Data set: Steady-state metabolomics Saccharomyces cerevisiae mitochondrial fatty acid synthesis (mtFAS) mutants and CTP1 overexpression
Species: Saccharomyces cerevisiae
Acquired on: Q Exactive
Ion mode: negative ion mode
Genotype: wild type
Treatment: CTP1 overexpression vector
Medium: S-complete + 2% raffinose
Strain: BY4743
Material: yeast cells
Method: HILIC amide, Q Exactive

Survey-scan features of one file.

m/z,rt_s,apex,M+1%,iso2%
625.505,112,1.6e6,-,-
241.057,112,1.4e6,-,-
311.259,112,1.4e6,-,-
299.201,112,1.4e6,-,-
417.286,112,1.3e6,-,-
126.905,113,9.5e6,-,-
341.232,113,1.5e6,-,-
326.649,113,1.4e6,-,-
150.068,113,4.8e6,-,-
96.964,113,4.5e6,-,-
446.193,113,2.5e6,-,-
312.106,113,2.0e6,-,-
136.892,113,2.0e6,-,-
82.041,114,5.1e6,-,-
499.364,114,5.1e6,-,-
477.182,114,2.2e6,-,-
98.956,114,2.0e6,-,-
134.048,114,1.5e6,-,-
159.082,114,6.1e6,-,-
249.150,114,3.4e6,-,-
470.182,114,1.9e6,-,-
351.218,114,1.9e6,-,-
113.025,114,1.4e6,-,-
114.020,114,1.3e6,-,-
445.187,115,3.2e6,-,-
727.443,115,1.9e6,-,-
194.906,115,1.8e6,-,-
193.073,115,1.3e6,-,-
269.078,115,9.0e6,-,-
393.196,115,6.9e6,-,-
448.174,115,6.8e6,-,-
337.169,115,5.2e6,-,-
171.012,115,5.2e6,-,-
653.302,115,4.3e6,34,-
365.201,115,4.3e6,-,-
393.242,115,4.1e6,-,-
493.245,115,3.8e6,-,-
639.404,115,3.5e6,-,-
320.050,115,3.1e6,-,-
231.175,115,2.9e6,-,-
265.148,115,2.9e6,-,-
261.016,115,2.9e6,-,-
165.056,115,2.7e6,-,-
215.165,115,2.1e6,-,-
299.223,115,2.0e6,-,-
500.368,115,1.8e6,-,-
711.448,115,1.7e6,-,-
440.208,115,1.5e6,-,-
293.127,115,1.5e6,-,-
312.254,115,1.3e6,-,-
213.186,115,3.8e6,-,-
326.147,115,3.8e6,-,-
541.375,115,1.8e6,-,-
194.119,115,1.5e6,-,-
488.193,115,1.5e6,-,-
335.153,115,9.4e6,39,-
247.170,115,1.9e6,-,-
506.204,115,1.5e6,-,-
227.029,116,3.1e6,-,-
485.349,116,2.7e6,-,-
327.291,116,1.8e6,-,-
458.209,116,2.3e6,-,-
275.165,116,2.0e6,-,-
318.207,116,1.6e6,-,-
91.056,116,1.5e6,-,-
433.317,116,3.7e6,-,-
163.040,116,3.6e6,-,-
355.168,116,7.9e6,17,-
283.228,116,3.4e6,32,-
430.195,116,2.5e6,-,-
309.171,116,2.2e6,-,-
419.302,116,1.8e6,-,-
671.313,117,6.7e6,36,-
150.068,117,5.9e6,-,-
899.308,117,4.7e6,-,-
614.378,117,3.0e6,-,-
416.302,117,1.4e6,-,-
99.020,117,3.4e6,-,-
293.039,117,1.8e6,-,-
165.041,117,3.8e6,-,-
505.209,117,1.3e6,-,-
613.375,117,7.1e6,-,-
284.223,117,6.1e6,-,-
432.189,117,4.8e6,-,-
313.275,117,1.6e6,-,-
296.119,117,1.5e6,-,-
302.180,117,1.4e6,-,-
406.260,117,1.4e6,-,-
187.134,118,4.7e6,-,-
120.021,118,6.2e6,-,-
82.030,118,5.0e6,-,-
108.021,118,4.3e6,-,-
104.026,118,2.9e6,-,-
121.028,118,2.7e6,-,-
77.015,118,2.1e6,-,-
145.016,118,2.0e6,-,-
323.223,118,3.1e6,-,-
124.016,118,2.5e6,-,-
457.151,118,2.1e6,-,-
429.301,119,2.6e6,-,-
331.205,119,2.0e6,-,-
395.211,119,4.2e6,-,-
326.093,120,4.2e6,22,-
365.164,120,3.9e6,-,-
136.892,120,3.8e6,-,-
234.001,120,3.4e6,-,-
358.993,120,3.0e6,-,-
135.046,120,2.6e6,-,-
185.155,120,2.5e6,-,-
267.093,120,1.9e6,-,-
220.147,120,1.5e6,-,-
129.056,120,6.0e6,-,-
227.083,120,1.7e6,-,-
82.041,120,5.9e6,-,-
330.175,120,4.9e6,-,-
299.026,120,4.8e6,-,-
255.197,120,4.3e6,-,-
404.257,120,2.8e6,-,-
135.971,120,2.5e6,-,-
323.153,120,2.4e6,-,-
367.180,120,2.2e6,-,-
337.169,120,2.1e6,-,-
270.208,120,1.5e6,-,-
313.181,120,1.3e6,-,-
223.061,120,9.4e6,13,-
173.119,120,7.5e6,-,-
179.072,120,3.8e6,-,-
267.197,120,3.6e6,-,-
472.198,120,2.8e6,-,-
121.030,120,2.5e6,-,-
221.082,120,2.3e6,-,-
373.260,121,1.4e6,-,-
459.312,121,1.3e6,-,-
489.213,121,3.8e6,30,-
343.285,121,3.2e6,-,-
121.030,121,2.3e6,-,-
475.198,121,2.1e6,-,-
441.337,121,2.0e6,-,-
345.228,121,1.8e6,-,-
134.048,121,1.5e6,-,-
256.192,121,3.8e6,-,-
177.092,121,3.4e6,-,-
309.207,121,1.6e6,-,-
351.218,121,1.5e6,-,-
202.088,121,1.4e6,-,-
200.072,122,2.2e6,-,-
389.291,122,1.6e6,-,-
669.459,122,1.5e6,-,-
287.083,122,1.3e6,-,-
274.076,122,8.0e6,21,-
82.041,122,4.8e6,-,-
230.086,122,3.7e6,-,-
158.061,122,2.2e6,-,-
193.051,122,1.9e6,-,-
122.073,122,1.5e6,-,-
120.061,122,1.5e6,-,-
89.007,122,1.5e6,-,-
489.370,122,1.4e6,-,-
219.089,122,1.3e6,-,-
212.058,122,2.8e6,-,-
214.110,122,2.7e6,-,-
305.127,122,2.6e6,-,-
291.111,122,2.5e6,-,-
176.047,122,2.4e6,-,-
162.031,122,2.4e6,-,-
280.095,122,2.4e6,-,-
268.095,122,2.3e6,-,-
235.074,122,2.1e6,-,-
263.105,122,2.0e6,-,-
236.094,122,2.0e6,-,-
303.111,122,1.8e6,-,-
292.132,122,1.8e6,-,-
199.099,122,1.8e6,-,-
244.084,122,1.7e6,-,-
265.121,122,1.6e6,-,-
211.063,122,1.6e6,-,-
173.058,122,1.5e6,-,-
231.089,122,1.5e6,-,-
167.037,122,1.5e6,-,-
252.089,122,1.4e6,-,-
317.127,122,1.4e6,-,-
148.071,122,1.4e6,-,-
242.116,122,1.4e6,-,-
226.093,122,1.3e6,-,-
271.095,122,1.3e6,-,-
308.127,122,1.3e6,-,-
155.037,122,6.8e6,-,-
158.047,122,5.2e6,-,-
174.042,122,2.5e6,-,-
102.010,122,1.9e6,-,-
129.034,122,1.8e6,-,-
156.032,122,1.8e6,-,-
175.026,122,1.4e6,-,-
221.058,122,1.4e6,-,-
159.032,123,5.9e6,-,-
143.037,123,5.0e6,-,-
117.021,123,3.6e6,-,-
141.021,123,3.4e6,-,-
118.005,123,3.3e6,-,-
94.005,123,1.8e6,-,-
89.015,123,8.8e6,-,-
82.030,123,5.6e6,-,-
111.020,123,3.3e6,-,-
131.045,123,2.9e6,-,-
121.028,123,2.7e6,-,-
135.020,123,2.5e6,-,-
131.041,123,2.4e6,-,-
119.049,123,1.9e6,-,-
93.010,123,8.5e6,-,-
132.021,123,3.2e6,-,-
97.005,123,2.6e6,-,-
119.045,123,2.0e6,-,-
106.045,123,1.8e6,-,-
136.016,123,1.4e6,-,-
124.016,123,2.9e6,-,-
101.000,123,1.4e6,-,-
209.155,124,6.1e6,-,-
184.044,124,4.1e6,-,-
241.181,124,4.1e6,-,-
331.145,124,4.1e6,-,-
291.045,124,3.0e6,-,-
159.103,124,3.0e6,-,-
376.226,124,2.8e6,-,-
253.145,124,2.6e6,-,-
293.212,124,2.6e6,-,-
370.083,124,2.1e6,-,-
168.103,124,2.0e6,-,-
559.385,124,1.8e6,-,-
186.056,124,1.6e6,-,-
169.124,124,1.4e6,-,-
389.255,124,1.3e6,-,-
96.009,124,2.0e6,-,-
157.124,125,7.7e6,-,-
82.041,125,6.0e6,-,-
311.223,125,4.6e6,-,-
431.258,125,3.2e6,-,-
509.289,125,2.5e6,35,-
277.123,125,2.2e6,-,-
227.166,125,2.1e6,-,-
132.061,125,2.0e6,-,-
200.094,125,9.0e6,-,-
173.083,125,8.8e6,-,-
185.083,125,8.1e6,11,20
212.094,125,8.1e6,-,-
161.084,125,8.0e6,-,-
156.057,125,7.6e6,-,-
237.090,125,7.6e6,-,-
187.134,125,6.8e6,13,-
239.105,125,6.8e6,-,-
188.094,125,6.5e6,-,-
174.079,125,6.3e6,-,-
201.078,125,6.2e6,-,-
227.105,125,5.8e6,-,-
108.057,125,5.4e6,-,-
82.030,125,4.9e6,-,-
158.073,125,4.9e6,-,-
188.058,125,4.6e6,-,-
224.094,125,4.6e6,-,-
200.058,125,4.5e6,-,-
162.079,125,4.4e6,-,-
134.073,125,4.4e6,-,-
266.116,125,4.3e6,-,-
264.101,125,4.3e6,-,-
174.067,125,4.2e6,-,-
223.074,125,4.2e6,-,-
199.074,125,4.1e6,-,-
226.074,125,3.9e6,-,-
148.063,125,3.8e6,-,-
135.068,125,3.7e6,-,-
164.047,125,3.7e6,-,-
255.100,125,3.6e6,-,-
203.094,125,3.4e6,-,-
230.105,125,3.3e6,-,-
197.083,125,3.3e6,-,-
428.325,125,3.1e6,-,-
170.073,125,3.0e6,-,-
191.094,125,2.9e6,-,-
226.110,125,2.9e6,-,-
257.116,125,2.7e6,-,-
269.116,125,2.7e6,-,-
164.083,125,2.7e6,-,-
294.111,125,2.6e6,-,-
276.100,125,2.6e6,-,-
283.192,125,2.6e6,-,-
215.094,125,2.5e6,-,-
218.105,125,2.5e6,-,-
213.079,125,2.5e6,-,-
133.060,125,2.5e6,-,-
305.127,125,2.4e6,-,-
250.085,125,2.4e6,-,-
241.121,125,2.4e6,-,-
215.105,125,2.4e6,-,-
280.132,125,2.4e6,-,-
227.069,125,2.3e6,-,-
290.116,125,2.2e6,-,-
215.069,125,2.2e6,-,-
226.085,125,2.2e6,-,-
119.037,125,2.2e6,-,-
149.084,125,2.2e6,-,-
202.110,125,2.2e6,-,-
279.112,125,2.2e6,-,-
238.109,125,2.2e6,-,-
208.063,125,2.1e6,-,-
293.127,125,2.1e6,-,-
253.121,125,2.1e6,-,-
239.069,125,2.1e6,-,-
254.116,125,2.0e6,-,-
238.074,125,2.0e6,-,-
189.042,125,2.0e6,-,-
217.073,125,1.9e6,-,-
94.041,125,1.8e6,-,-
123.068,125,1.8e6,-,-
265.085,125,1.8e6,-,-
110.073,125,1.8e6,-,-
218.068,125,1.8e6,-,-
262.085,125,1.8e6,-,-
564.192,125,1.8e6,-,-
308.127,125,1.7e6,-,-
270.111,125,1.7e6,-,-
252.089,125,1.6e6,-,-
242.069,125,1.5e6,-,-
468.300,125,1.5e6,-,-
199.082,125,1.5e6,-,-
254.105,125,1.5e6,-,-
231.100,125,1.5e6,-,-
93.046,125,1.5e6,-,-
137.047,125,1.5e6,-,-
151.099,125,1.4e6,-,-
284.127,125,1.4e6,-,-
103.031,125,1.4e6,-,-
188.047,125,1.4e6,-,-
209.058,125,1.4e6,-,-
309.122,125,1.4e6,-,-
261.089,125,1.3e6,-,-
169.052,125,6.8e6,-,-
152.047,125,2.1e6,-,-
129.046,125,2.1e6,-,-
175.099,125,1.8e6,-,-
209.083,125,1.8e6,-,-
296.127,125,1.7e6,-,-
130.029,125,1.4e6,-,-
145.060,125,1.3e6,-,-
194.047,125,1.3e6,-,-
259.191,125,1.9e6,-,-
135.032,126,3.5e6,-,-
168.032,126,1.4e6,-,-
479.161,126,4.7e6,23,-
297.161,126,4.0e6,-,-
483.273,126,4.0e6,-,-
481.258,126,3.8e6,28,-
144.046,126,3.6e6,-,-
315.101,126,3.4e6,-,-
582.271,126,3.0e6,35,-
235.088,126,5.2e6,-,-
213.150,126,4.5e6,-,-
165.056,126,4.4e6,-,-
143.108,126,3.9e6,-,-
145.087,126,1.9e6,-,-
108.046,126,1.4e6,-,-
82.041,126,4.7e6,-,-
134.895,127,4.3e6,-,-
167.108,127,2.7e6,-,-
150.064,127,1.8e6,-,-
265.181,127,1.6e6,-,-
197.072,127,1.5e6,-,-
269.078,127,2.7e6,-,-
459.312,127,2.4e6,-,-
301.238,127,2.0e6,-,-
187.052,127,1.3e6,-,-
285.207,127,8.8e6,19,-
433.307,127,7.7e6,29,-
211.098,127,3.8e6,-,-
121.030,127,3.1e6,-,-
131.072,127,2.9e6,-,-
229.181,127,2.3e6,-,-
199.134,127,2.1e6,-,-
431.292,127,1.9e6,-,-
337.123,127,1.7e6,-,-
327.218,127,1.6e6,-,-
347.104,127,1.5e6,-,-
116.051,127,1.4e6,-,-
714.509,127,1.3e6,-,-
82.041,128,4.2e6,-,-
215.165,128,4.1e6,-,-
443.171,128,3.9e6,-,-
726.429,128,3.4e6,34,-
172.041,128,2.7e6,-,-
299.223,128,2.5e6,-,-
443.317,128,1.7e6,-,-
632.430,128,1.6e6,-,-
343.213,128,1.6e6,-,-
183.093,128,1.5e6,-,-
697.394,128,1.3e6,-,-
457.333,128,4.2e6,-,-
807.504,128,3.3e6,38,-
336.045,128,2.7e6,-,-
788.546,128,2.1e6,58,-
573.329,128,1.7e6,-,-
774.529,128,1.7e6,-,-
465.145,128,1.5e6,-,-
